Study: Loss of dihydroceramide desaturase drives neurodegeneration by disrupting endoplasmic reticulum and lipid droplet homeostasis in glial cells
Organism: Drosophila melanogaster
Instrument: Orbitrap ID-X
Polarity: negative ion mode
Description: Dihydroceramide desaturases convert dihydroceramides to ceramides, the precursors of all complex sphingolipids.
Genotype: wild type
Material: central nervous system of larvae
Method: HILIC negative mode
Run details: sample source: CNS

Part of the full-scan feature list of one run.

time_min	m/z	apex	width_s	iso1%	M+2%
6.35	171.004	4.0e4	7	-	-
6.38	489.147	1.5e5	7	17	-
6.38	145.014	8.0e4	5	9	-
6.38	129.019	5.7e4	7	8	-
6.38	446.152	3.2e4	7	-	-
6.41	147.030	1.4e6	5	7	1
6.41	147.028	2.5e5	11	6	6
6.41	168.990	3.0e4	7	-	-
6.41	104.034	2.6e4	9	12	-
6.44	145.014	1.6e5	9	5	3
6.44	104.035	1.3e5	9	2	-
6.44	129.019	1.1e5	7	4	-
6.44	96.970	9.2e4	5	-	-
6.44	74.025	7.7e4	11	-	-
6.44	101.024	4.0e4	11	6	-
6.44	303.053	2.7e4	7	-	-
6.44	104.034	2.6e4	12	12	-
6.47	168.991	6.7e4	7	3	-
6.53	91.030	2.7e4	8	-	-
6.56	214.048	3.7e5	9	5	1
6.56	94.980	5.2e4	11	-	-
6.56	214.045	4.9e4	8	-	-
6.56	128.035	3.9e4	30	-	-
6.59	96.970	1.5e5	9	-	-
6.59	96.969	3.6e4	8	-	-
6.63	99.020	3.7e4	28	-	-
6.63	78.959	2.9e4	15	-	-
6.66	194.945	1.8e5	6	-	-
6.66	78.959	1.1e5	8	-	-
6.69	78.959	3.0e5	10	-	-
6.75	194.946	4.5e5	11	-	-
6.75	292.923	2.2e5	11	-	-
6.75	176.936	1.4e5	13	-	-
6.85	606.076	5.2e4	9	20	5
6.88	115.003	6.7e4	8	4	-
6.91	133.014	1.6e6	9	3	1
6.94	133.012	3.1e5	8	-	-
7.00	94.981	1.4e5	8	-	-
7.04	99.020	3.5e4	8	-	-
7.07	93.009	9.5e4	28	3	-
7.07	140.012	7.2e4	11	-	-
7.10	91.022	1.2e5	17	-	-
7.20	96.970	4.3e5	15	-	-
7.20	426.022	1.3e5	8	6	1
7.29	97.041	2.7e4	11	-	-
7.32	93.009	1.1e5	15	-	-
7.32	99.020	3.9e4	31	-	-
7.36	91.022	1.3e5	15	-	-
7.36	445.054	3.6e4	10	9	-
7.36	116.035	3.3e4	21	-	-
7.39	94.981	1.6e5	57	-	-
7.39	259.023	8.8e4	21	5	-
7.42	126.905	5.3e4	42	-	-
7.42	128.035	3.4e4	33	-	-
7.42	112.985	3.3e4	50	-	-
7.42	91.030	2.6e4	34	-	-
7.45	166.054	3.2e4	151	-	-
7.48	116.928	2.7e4	19	-	-
7.52	565.048	3.8e4	10	18	-
7.55	116.035	4.0e4	11	4	-
7.55	128.035	3.6e4	19	5	-
7.58	96.970	1.6e5	11	-	-
7.64	96.960	6.8e4	11	-	-
7.67	99.020	4.0e4	11	-	-
7.67	91.030	2.6e4	8	-	-
7.71	91.022	1.3e5	10	-	-
7.74	259.023	2.8e5	10	6	1
7.74	88.040	4.2e4	10	-	-
7.77	93.009	1.1e5	33	4	-
7.77	88.988	5.8e4	11	-	-
7.83	88.040	4.2e4	10	-	-
7.87	99.020	4.0e4	15	-	-
7.90	88.988	8.0e4	15	2	-
7.99	194.927	1.5e5	6	-	-
7.99	98.956	4.3e4	8	-	-
8.03	184.985	6.9e4	15	3	-
8.03	282.953	3.8e4	8	-	-
8.06	253.071	3.2e4	10	6	-
8.09	94.981	1.3e5	10	-	-
8.09	184.986	1.2e5	10	2	-
8.12	96.970	7.9e4	25	-	-
8.15	94.981	1.5e5	17	-	-
8.15	93.009	1.1e5	13	-	-
8.22	128.035	3.6e4	31	5	-
8.22	112.985	3.1e4	17	-	-
8.25	94.980	1.6e5	11	-	-
8.25	91.022	1.4e5	17	-	-
8.25	99.020	4.3e4	17	4	-
8.25	93.001	2.6e4	54	4	-
8.28	88.040	4.4e4	34	3	-
8.28	83.025	2.6e4	46	-	-
8.31	116.928	3.8e4	8	-	-
8.31	97.041	3.0e4	46	4	5
8.35	94.980	1.6e5	10	-	-
8.35	99.020	4.4e4	13	4	-
8.41	93.009	1.1e5	13	-	-
8.41	116.928	5.2e4	21	-	-
8.41	74.025	2.6e4	34	-	-
8.57	88.040	4.3e4	11	-	-
8.60	126.905	5.1e4	40	-	-
8.60	128.035	4.0e4	44	-	-
8.60	98.025	2.6e4	44	-	-
8.63	94.981	1.6e5	21	-	-
8.63	91.022	1.5e5	34	-	-
8.63	174.956	3.9e4	11	-	-
8.76	88.040	4.4e4	25	-	-
8.76	97.041	3.3e4	29	-	-
8.79	94.981	1.5e5	19	-	-
8.79	99.020	4.5e4	38	-	-
8.82	174.956	1.2e5	11	-	-
8.82	126.905	4.9e4	33	-	-
8.82	112.985	3.1e4	11	-	-
8.89	93.009	1.2e5	17	-	-
8.89	116.928	4.4e4	23	-	-
8.89	93.001	2.7e4	11	-	-
8.92	94.980	1.3e5	8	-	-
8.95	191.020	5.7e4	27	6	-
8.98	174.956	2.1e5	10	-	-
8.98	156.946	1.7e5	15	-	-
8.98	156.944	2.9e4	13	-	-
8.98	74.025	2.6e4	33	-	-
9.01	93.001	3.0e4	40	-	-
9.01	97.041	2.9e4	11	-	-
9.05	338.989	6.3e4	11	5	2
9.05	96.970	3.5e4	13	-	-
9.05	112.985	3.1e4	25	-	-
9.05	196.939	2.8e4	21	-	-
9.08	88.040	4.3e4	42	4	-
9.11	94.981	1.3e5	10	-	-
9.14	83.025	2.6e4	40	-	-
9.17	156.943	3.7e4	8	5	7
9.17	94.980	2.9e4	38	-	-
9.24	156.946	2.5e5	15	-	-
9.30	174.957	3.6e5	19	-	-
9.30	93.009	1.3e5	38	-	-
9.33	99.020	4.1e4	29	-	-
9.40	91.022	1.5e5	36	-	-
9.40	94.981	1.2e5	81	-	-
9.40	126.905	4.8e4	27	-	-
9.43	174.957	4.2e5	15	-	-
9.43	128.035	3.4e4	63	-	-
9.43	112.985	3.1e4	23	-	-
9.43	97.041	2.9e4	36	4	-
9.59	156.946	3.1e5	31	1	-
9.59	91.022	1.5e5	21	-	-
9.59	196.939	3.1e4	31	-	-
9.75	91.022	1.4e5	13	-	-
9.75	94.981	1.1e5	8	-	-
9.81	174.957	4.4e5	15	1	1
9.85	350.921	4.7e4	98	-	-
9.85	126.905	4.6e4	37	-	-
9.85	88.040	3.9e4	15	-	-
9.85	196.939	3.0e4	17	-	-
9.85	97.041	2.6e4	12	-	-
9.88	93.001	2.8e4	19	-	-
10.07	93.009	1.1e5	10	-	-
10.07	93.008	2.8e4	17	-	-
10.20	91.022	1.6e5	17	-	-
10.23	156.946	3.0e5	10	-	-
10.23	94.980	2.8e4	44	-	-
10.23	97.041	2.8e4	25	-	-
10.36	126.905	4.4e4	21	-	-
10.36	93.001	3.1e4	37	3	-
10.39	174.957	4.0e5	101	-	-
10.39	156.946	3.0e5	27	-	-
10.49	238.892	3.3e4	12	-	-
10.52	93.009	1.3e5	33	-	-
10.52	97.041	2.8e4	14	-	-
10.55	99.020	4.1e4	46	3	-
10.62	128.035	3.5e4	60	-	-
10.62	97.041	3.0e4	8	-	-
10.62	83.025	2.7e4	35	-	-
10.65	91.022	1.6e5	27	-	-
10.65	94.981	1.2e5	74	-	-
10.65	126.905	4.2e4	35	-	-
10.65	196.939	2.9e4	8	-	-
10.68	93.001	3.1e4	17	2	-
10.71	116.928	2.6e4	15	-	-
10.84	196.939	2.6e4	21	-	-
10.97	173.104	1.6e5	12	5	-
10.97	131.082	6.2e4	10	-	-
10.97	88.040	4.2e4	73	3	-
10.97	93.001	3.0e4	19	-	-
10.97	112.985	2.6e4	10	-	-
11.10	156.946	3.0e5	25	-	-
11.10	91.022	1.6e5	35	-	-
11.10	93.009	1.2e5	12	-	-
11.10	93.001	3.1e4	8	-	-
11.23	112.985	3.0e4	18	-	-
11.26	156.946	2.8e5	14	-	-
11.26	88.040	4.2e4	10	3	-
11.26	93.001	3.2e4	14	-	-
11.26	196.939	3.1e4	17	-	-
11.39	91.022	1.6e5	12	-	-
11.42	116.928	2.8e4	8	-	-
11.49	156.946	2.7e5	8	-	-
11.52	91.022	1.7e5	8	-	-
11.52	128.035	3.2e4	68	-	-
11.55	126.905	4.1e4	31	-	-
11.55	88.040	4.0e4	56	-	-
